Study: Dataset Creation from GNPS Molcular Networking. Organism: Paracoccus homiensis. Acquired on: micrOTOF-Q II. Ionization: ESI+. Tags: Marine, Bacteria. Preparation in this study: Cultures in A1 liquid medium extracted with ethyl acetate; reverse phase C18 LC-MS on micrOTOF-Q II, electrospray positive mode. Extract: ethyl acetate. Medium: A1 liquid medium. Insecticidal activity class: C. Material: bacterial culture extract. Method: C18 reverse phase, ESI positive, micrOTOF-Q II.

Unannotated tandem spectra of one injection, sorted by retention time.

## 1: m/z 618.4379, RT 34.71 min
Mass	Abundance
89.0543	40
265.1679	50
276.1563	45
283.2504	43
327.2359	48
328.7278	41
329.1671	42
333.1843	84
341.3401	100
342.3379	73
353.2213	47
371.2241	42
377.2209	50
380.7801	42
385.3593	94
472.7871	49
573.3958	43
613.3403	84
615.4626	57
616.4239	50
616.5596	42
618.4408	70

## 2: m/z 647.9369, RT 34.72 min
Mass	Abundance
111.1111	8
117.0884	9
137.1300	6
284.1373	7
292.7583	8
294.2000	7
297.2940	13
309.2766	7
311.3000	13
329.1900	8
332.1017	6
338.2425	8
347.1923	9
367.2437	6
427.4187	9
459.2701	12
468.8415	7
509.4009	6
525.4088	6
629.3329	7
640.4403	7
645.4852	100

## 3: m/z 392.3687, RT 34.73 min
Mass	Abundance
101.0292	15
121.0240	25
145.0903	78
178.8412	12
251.1655	78
285.0016	38
285.2807	100
287.2795	69
291.1902	43
301.0813	37
328.3766	43
345.4198	34
349.2749	62
360.1572	52
362.2965	62
373.7603	32
375.3862	22
377.2984	85
387.1807	51
390.2911	65

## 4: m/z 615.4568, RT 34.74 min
Mass	Abundance
133.0846	55
297.3127	36
309.1895	51
327.2428	45
333.1790	27
341.3363	100
342.3447	23
353.2097	61
354.2224	23
371.2199	33
385.3643	67
386.3689	25
397.2405	37
441.2947	21
469.3358	24
472.2882	26
480.7961	24
481.2888	23
557.4154	27
606.9341	24
613.3674	23
613.5213	22

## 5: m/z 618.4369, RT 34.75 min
Mass	Abundance
101.0536	34
133.0828	100
303.2684	34
309.1925	76
311.3014	38
314.2463	50
327.2026	31
328.2433	41
333.1872	69
341.3494	68
353.2257	60
377.2160	70
385.3699	59
386.3627	36
397.2386	33
483.2725	48
569.3223	45
607.4318	31
610.4077	38
613.3480	33
615.4411	86
616.4489	85

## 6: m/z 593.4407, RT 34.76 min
Mass	Abundance
89.0555	35
111.1164	40
133.0863	53
265.1653	33
276.1466	32
297.3086	47
309.1935	50
310.3072	98
327.2032	71
328.3178	33
341.3376	100
342.3408	67
353.2108	69
385.3562	90
386.3633	35
397.2380	47
421.2355	34
442.2790	38
450.7897	40
485.3217	44
579.4701	50
591.3645	94

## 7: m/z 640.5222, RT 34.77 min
Mass	Abundance
177.1045	6
254.1315	6
297.2991	6
301.2756	100
302.2703	16
314.7323	7
319.2748	8
333.1880	9
336.7588	7
341.3403	10
359.3101	23
360.3220	7
385.3503	9
417.3556	15
435.3630	9
447.3928	8
487.3012	6
623.4981	21
624.5032	12
627.4955	7
631.4263	6
638.5434	18

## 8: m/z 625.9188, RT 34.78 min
Mass	Abundance
104.0360	37
279.7286	41
283.2636	100
287.1558	35
301.1299	47
309.2716	33
311.2755	63
312.3009	95
355.2368	34
367.2592	45
379.2783	32
415.2469	40
416.2643	54
438.2858	42
441.3111	37
449.3614	35
475.3235	54
485.3494	84
609.4576	52
611.4685	93
623.4530	85
623.6414	79

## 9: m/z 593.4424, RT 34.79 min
Mass	Abundance
111.1149	30
133.0880	84
272.1991	33
283.1749	55
297.3107	54
309.1917	78
310.3065	42
333.1880	45
341.3356	100
342.3419	43
353.2145	59
377.2269	40
385.3524	98
397.2393	43
450.2752	58
503.3070	35
529.3196	31
569.3035	37
579.4905	37
590.5712	42
591.3770	55
591.5491	32

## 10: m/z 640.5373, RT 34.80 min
Mass	Abundance
97.0923	1
277.7283	1
298.2213	1
301.2701	26
302.2784	9
319.2823	1
320.2790	1
341.3412	2
359.3101	8
360.3225	2
371.2213	1
386.3769	1
417.3382	2
418.3717	1
530.3765	1
623.4990	4
624.5034	1
629.4801	1
635.3643	1
637.4651	1
638.5270	3
640.5326	100

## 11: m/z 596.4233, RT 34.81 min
Mass	Abundance
130.1561	34
133.0851	100
265.1670	50
309.1821	48
310.3006	39
327.1990	58
327.3295	42
333.1834	43
341.3439	89
377.2179	86
385.2791	53
397.2438	38
419.2208	44
421.2338	59
447.4042	40
461.2530	75
481.2685	37
503.3130	35
523.2689	42
569.3082	48
571.4199	37
579.4836	39

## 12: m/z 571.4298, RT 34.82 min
Mass	Abundance
117.0850	68
133.0835	92
177.1093	32
244.1254	29
265.1671	43
279.1792	28
280.1898	29
315.3188	28
327.1957	46
333.1801	32
341.3293	33
371.2155	100
377.2150	56
386.3837	28
441.2647	36
471.3065	30
528.3652	64
529.3463	33
537.5018	34
553.4132	36
567.2933	32
569.4219	38

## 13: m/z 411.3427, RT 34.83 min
Mass	Abundance
121.0911	3
239.2369	2
258.2190	2
267.1976	3
305.9724	2
355.3186	2
356.2536	2
358.1573	2
368.3441	2
371.1582	40
372.1613	10
373.1570	3
374.2238	2
376.2908	2
382.2627	2
383.2411	2
407.3177	2
408.2686	2
409.0345	2
409.3023	3
409.4438	2
411.3412	100

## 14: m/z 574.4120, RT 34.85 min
Mass	Abundance
117.0915	25
133.0800	46
265.1804	52
276.1516	45
283.1672	54
289.1509	33
297.3118	73
309.1851	60
314.2353	30
317.1892	27
333.1953	41
341.3464	52
353.2127	33
377.2079	62
385.3747	48
397.2278	32
419.2169	44
421.2341	55
439.2431	28
507.2925	35
547.3369	34
569.3184	100

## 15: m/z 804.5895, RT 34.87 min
Mass	Abundance
117.0862	22
133.0745	21
277.7220	24
283.2953	78
291.2261	27
292.7269	21
299.7216	25
304.1810	18
311.3226	33
315.2329	19
321.7393	31
324.2084	26
336.7454	36
341.3452	100
361.2142	19
369.3741	25
399.3771	33
409.7819	22
412.3538	21
427.4105	21
457.4153	23
790.5748	23

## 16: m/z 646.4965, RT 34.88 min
Mass	Abundance
261.1522	3
262.2417	3
293.2145	3
311.3235	3
337.2075	3
337.3708	2
341.2883	3
346.2398	2
360.2379	3
369.3710	5
389.2394	6
393.2683	3
459.2788	4
460.2866	3
565.3596	3
627.4534	5
629.4421	4
642.1050	3
643.4404	4
644.4758	8
644.7960	3
646.4921	100

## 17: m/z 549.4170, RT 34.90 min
Mass	Abundance
133.0817	3
296.3314	12
297.3265	3
298.3450	100
299.3523	11
309.1806	2
341.3431	3
385.3575	2
525.2797	2
546.5032	2
547.3365	4
547.4777	2
547.7543	2

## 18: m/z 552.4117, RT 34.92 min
Mass	Abundance
298.3442	9
299.3470	3
550.6265	100

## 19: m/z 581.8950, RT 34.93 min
Mass	Abundance
102.0579	26
126.1287	20
130.1588	96
131.1622	43
297.2974	21
312.2911	56
315.1732	36
321.9895	21
353.2369	24
371.1864	34
427.1777	24
441.3121	37
447.2549	26
450.3859	35
466.4557	21
562.5208	43
567.4424	34
578.6473	48
579.3723	28
579.4589	25
579.6514	100
580.3167	30

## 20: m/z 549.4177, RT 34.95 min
Mass	Abundance
117.0819	3
133.0853	6
134.0871	2
265.1593	2
283.1818	3
285.2765	2
296.3275	16
298.3461	100
299.3489	32
300.3617	2
309.1892	5
341.3409	4
353.2173	4
384.2383	4
385.3698	3
460.2847	2
481.2534	2
503.3037	2
525.2815	2
535.4526	3
547.3217	5
547.5211	4

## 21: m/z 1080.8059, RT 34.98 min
Mass	Abundance
99.0409	5
102.0691	4
111.1146	5
117.0849	10
133.0872	14
382.1718	5
403.2373	5
405.1891	4
435.2164	4
453.3357	5
467.3376	4
554.8732	4
582.4412	4
679.4794	4
719.4508	5
723.0369	5
926.5128	4
938.5566	4
965.9843	4
1057.6034	4
1063.7855	7
1080.7943	100

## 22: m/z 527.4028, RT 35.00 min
Mass	Abundance
97.0976	44
133.0813	100
297.3147	32
309.1879	67
327.2121	88
331.1837	42
333.2086	35
341.3399	36
353.2041	35
377.2216	58
384.2469	32
397.2372	37
401.2245	46
421.2299	36
457.2918	86
471.2932	60
476.3139	36
504.3171	38
513.3494	43
524.5889	91
525.2991	56
525.4882	47

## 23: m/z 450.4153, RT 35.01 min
Mass	Abundance
109.1021	9
117.0855	5
119.0777	5
269.2472	10
283.2530	5
285.2778	100
286.2736	25
343.3134	77
344.3087	16
350.3716	6
350.9196	7
368.3383	6
371.1706	15
377.1523	6
396.2571	5
399.2906	6
401.3641	8
406.3506	7
433.3816	18
434.4074	5
435.3932	5
448.3789	20

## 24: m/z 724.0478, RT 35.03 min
Mass	Abundance
117.0878	47
261.1891	22
273.1793	32
283.2905	69
291.2114	36
297.1865	21
298.2572	42
302.2016	30
311.3254	33
341.3332	40
342.3466	26
349.2552	26
407.2954	50
445.2624	22
447.2838	30
459.2835	20
487.3256	52
514.3434	23
711.5529	26
716.9998	21
721.5144	100
722.5146	92

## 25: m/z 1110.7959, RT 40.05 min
Mass	Abundance
158.9650	8
294.9359	2
430.9135	100
431.9206	6
471.9382	4
566.8893	31
567.8937	3
702.8657	23
703.8601	3
838.8390	37
839.8389	6
974.8188	5

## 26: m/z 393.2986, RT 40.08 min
Mass	Abundance
50.9540	13
149.0456	12
261.1458	28
264.2516	10
264.8872	23
266.2969	18
301.1425	100
302.7667	12
322.2634	27
322.9157	11
340.9454	44
357.2920	14
369.0766	25
370.9695	20
390.8594	15
391.1208	7
391.3155	46

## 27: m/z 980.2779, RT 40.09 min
Mass	Abundance
282.0515	29
299.0580	100
301.1282	18
327.9685	19
344.9809	21
355.0705	55
356.0724	40
359.0211	25
360.0463	18
370.1105	23
416.0504	20
430.1048	24
430.8985	32
431.0866	43
433.0672	17
503.1142	38
505.1102	20
506.1496	26
572.8439	17
859.3392	21
964.2036	20
980.2823	21

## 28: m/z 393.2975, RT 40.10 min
Mass	Abundance
114.0485	7
121.0646	6
130.0570	12
149.0238	7
276.1220	9
278.0805	4
281.1889	6
295.2298	5
301.1302	9
302.1430	9
318.9147	2
320.1367	8
337.6835	3
338.9533	10
340.9483	20
363.9634	9
375.7604	2
383.7884	2
391.1714	9
391.3104	6
391.4713	3
393.2977	100

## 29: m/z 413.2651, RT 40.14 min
Mass	Abundance
130.1152	18
140.9695	23
277.0635	15
280.1867	20
300.8549	10
300.9818	7
301.1344	100
301.2603	12
301.8641	14
327.9339	9
329.1601	15
348.0726	11
357.1302	15
360.0767	7
395.8400	20
397.2360	10

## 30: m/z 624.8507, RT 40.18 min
Mass	Abundance
267.1571	17
294.9345	31
316.9191	16
320.9656	27
345.0661	14
352.8879	39
353.0417	19
354.9043	17
355.9027	19
384.9062	15
393.2857	17
399.2012	18
413.2597	100
414.2763	49
420.1049	14
425.2323	14
429.0901	16
430.9073	57
434.7947	20
441.2989	16
454.3030	17
489.0441	16

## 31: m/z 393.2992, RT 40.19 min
Mass	Abundance
100.0654	75
105.0845	75
121.0199	85
128.0238	85
149.0237	95
149.0999	100
150.0327	75
155.0405	35
168.0772	80
252.1218	72
292.8777	53
310.2042	48
310.8971	58
311.0516	78
332.3020	43
340.9405	35
341.3896	32
342.6874	57
351.0543	58
351.9646	43
361.0465	65
372.9830	65

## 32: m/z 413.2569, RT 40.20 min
Mass	Abundance
259.1721	100
263.1972	82
275.1462	67
279.1142	82
279.2066	84
300.8918	63
301.1413	100
302.1548	88
342.9336	84
360.2472	31
364.1782	75
369.1688	61
371.1565	47
387.1367	18
389.0602	65
394.1921	76
395.3695	65
411.3591	59

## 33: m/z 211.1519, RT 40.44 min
Mass	Abundance
86.0931	9
93.0693	9
95.0881	11
96.9862	5
98.0565	70
99.0585	8
99.9829	5
107.0829	8
108.0758	11
109.0953	11
114.0899	26
115.0524	100
116.0581	19
125.0696	18
135.0700	9
137.0729	11
138.1191	14
141.0585	8
153.0812	15
159.1095	11
169.0652	11
192.0596	9

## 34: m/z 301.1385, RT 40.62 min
Mass	Abundance
95.0841	27
105.0482	30
106.0817	23
115.0331	29
117.0750	34
120.0760	36
265.2251	18
267.2254	15
268.1998	38
268.7272	9
291.3366	17
301.1351	100

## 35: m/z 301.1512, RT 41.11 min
Mass	Abundance
105.0681	66
107.0479	42
117.0757	100
119.0756	88
121.0789	61
130.8488	22
178.8512	42
211.0186	20
266.2126	83
283.2519	51
283.8055	32
283.9688	10

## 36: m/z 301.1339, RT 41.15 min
Mass	Abundance
94.0572	16
106.0767	100
113.0280	76
113.9526	80
129.0626	84
159.0789	58
284.7797	24

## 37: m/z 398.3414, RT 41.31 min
Mass	Abundance
98.0898	20
99.0945	2
130.0555	2
131.9718	2
239.1857	2
254.0071	2
264.1086	1
281.0483	2
285.0861	1
290.8810	2
293.2043	1
297.2311	2
304.0759	2
306.1601	1
324.0210	2
339.2809	1
366.1190	2
382.2971	5
385.9298	2
396.3168	3
396.6746	2
398.3413	100

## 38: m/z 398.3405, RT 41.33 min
Mass	Abundance
98.0963	5
98.9674	1
280.0183	1
284.9193	2
296.0719	2
299.1618	2
303.1900	2
305.0803	1
306.0047	1
314.7643	1
324.1490	1
337.2634	1
338.2345	2
339.2827	1
342.9261	2
346.1219	2
351.9299	2
357.2004	4
378.3074	2
382.2993	2
383.2898	2
398.3400	100

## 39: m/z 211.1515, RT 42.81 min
Mass	Abundance
91.0496	22
94.0612	10
97.0542	29
98.0579	100
105.0682	9
109.0564	11
112.0300	15
114.0989	41
115.0555	98
116.0409	24
117.0904	12
123.0871	16
133.0460	18
133.1168	11
137.0596	7
138.1243	25
149.0387	13
154.1086	12
166.0167	9
166.1248	12
169.0586	16
178.1105	12

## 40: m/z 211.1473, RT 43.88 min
Mass	Abundance
91.0523	12
93.0642	10
97.0919	15
98.0557	100
99.0447	19
105.0852	11
107.0717	15
109.0745	13
110.0391	12
110.1211	7
112.0241	12
114.0900	75
115.0577	84
116.0571	13
125.0534	11
135.0851	18
140.0555	31
141.0465	9
153.0630	8
154.0797	16
183.1352	13
211.1437	11

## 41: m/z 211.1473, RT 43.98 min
Mass	Abundance
96.0733	25
97.0621	11
98.0552	100
99.0419	10
105.0948	10
107.0837	28
108.0763	14
110.0532	32
114.0938	39
115.0561	83
116.0640	9
125.0694	9
127.0898	10
128.0733	14
137.1010	15
139.1278	12
140.0431	10
153.0800	11
153.1399	11
154.0781	39
155.1392	16
183.1407	13

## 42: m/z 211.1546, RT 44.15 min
Mass	Abundance
91.0490	10
95.0328	8
98.0556	82
101.0317	7
105.0755	9
108.0872	13
111.0962	10
113.0344	8
114.0895	28
115.0525	100
116.0590	10
121.0585	11
136.0763	10
138.1201	6
139.0546	11
140.0449	29
154.0258	6
166.0446	9
168.0716	14
169.0738	7
183.1483	11
211.1543	8

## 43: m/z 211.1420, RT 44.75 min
Mass	Abundance
91.0479	11
95.9731	6
97.0306	12
98.0514	89
99.0588	44
105.0600	12
108.0783	12
112.0372	12
113.0313	20
114.0961	40
115.0505	100
116.0480	18
125.0641	13
126.0768	9
138.1197	7
140.0453	5
141.0526	2
153.0660	18
155.1775	10
168.0747	11
183.1895	15
